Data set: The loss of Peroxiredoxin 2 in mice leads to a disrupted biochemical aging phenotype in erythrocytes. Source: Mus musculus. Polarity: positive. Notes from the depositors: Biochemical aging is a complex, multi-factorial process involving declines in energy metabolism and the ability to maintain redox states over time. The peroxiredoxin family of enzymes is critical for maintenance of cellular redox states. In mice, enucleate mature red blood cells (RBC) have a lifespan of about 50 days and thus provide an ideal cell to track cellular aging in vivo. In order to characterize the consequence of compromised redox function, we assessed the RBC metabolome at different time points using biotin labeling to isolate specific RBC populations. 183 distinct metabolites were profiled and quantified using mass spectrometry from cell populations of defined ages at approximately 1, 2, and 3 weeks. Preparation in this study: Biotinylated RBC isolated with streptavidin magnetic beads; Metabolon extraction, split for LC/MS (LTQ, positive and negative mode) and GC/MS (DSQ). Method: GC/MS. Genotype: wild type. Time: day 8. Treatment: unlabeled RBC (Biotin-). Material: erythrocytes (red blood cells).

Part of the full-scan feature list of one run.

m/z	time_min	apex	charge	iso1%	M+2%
211.1	11.92	6.7e5	1	14	8
297.1	11.92	5.2e5	-	-	-
315.2	11.92	3.6e5	1	24	12
73.1	11.93	1.2e6	1	12	-
73.1	12.06	1.2e6	-	-	-
75.0	12.06	9.7e5	1	9	-
117.1	12.06	5.6e5	1	10	10
129.0	12.06	3.8e5	-	-	-
339.4	12.06	3.6e5	1	30	13
55.1	12.06	3.2e5	-	-	-
341.4	12.15	7.9e5	-	-	-
342.3	12.15	3.2e5	1	20	-
73.0	12.15	2.0e6	-	-	-
117.0	12.15	1.6e6	1	9	4
75.0	12.15	1.3e6	1	8	14
129.0	12.15	8.6e5	-	-	-
132.0	12.15	6.0e5	-	-	-
145.1	12.15	5.9e5	-	-	-
55.1	12.15	4.3e5	-	-	-
74.1	12.15	4.3e5	-	-	-
72.1	12.15	3.3e5	-	-	-
73.0	12.19	1.1e6	-	-	-
144.2	12.19	8.8e5	-	-	-
116.1	12.19	6.1e5	-	-	-
174.2	12.19	4.7e5	1	17	11
156.1	12.19	3.6e5	-	-	-
92.1	12.41	4.0e6	1	13	2
91.1	12.41	2.8e6	-	-	-
302.4	12.41	7.3e5	1	24	-
57.1	12.41	4.9e5	1	6	5
55.1	12.41	3.6e5	-	-	-
133.1	12.41	3.6e5	-	-	-
71.2	12.41	3.5e5	-	-	-
73.0	12.59	9.3e5	-	-	-
75.0	12.59	6.1e5	-	-	-
79.0	12.59	5.0e5	-	-	-
330.4	13.06	7.3e5	-	-	-
92.1	13.07	4.7e6	1	8	2
91.1	13.07	2.9e6	-	-	-
57.1	13.07	6.0e5	1	10	-
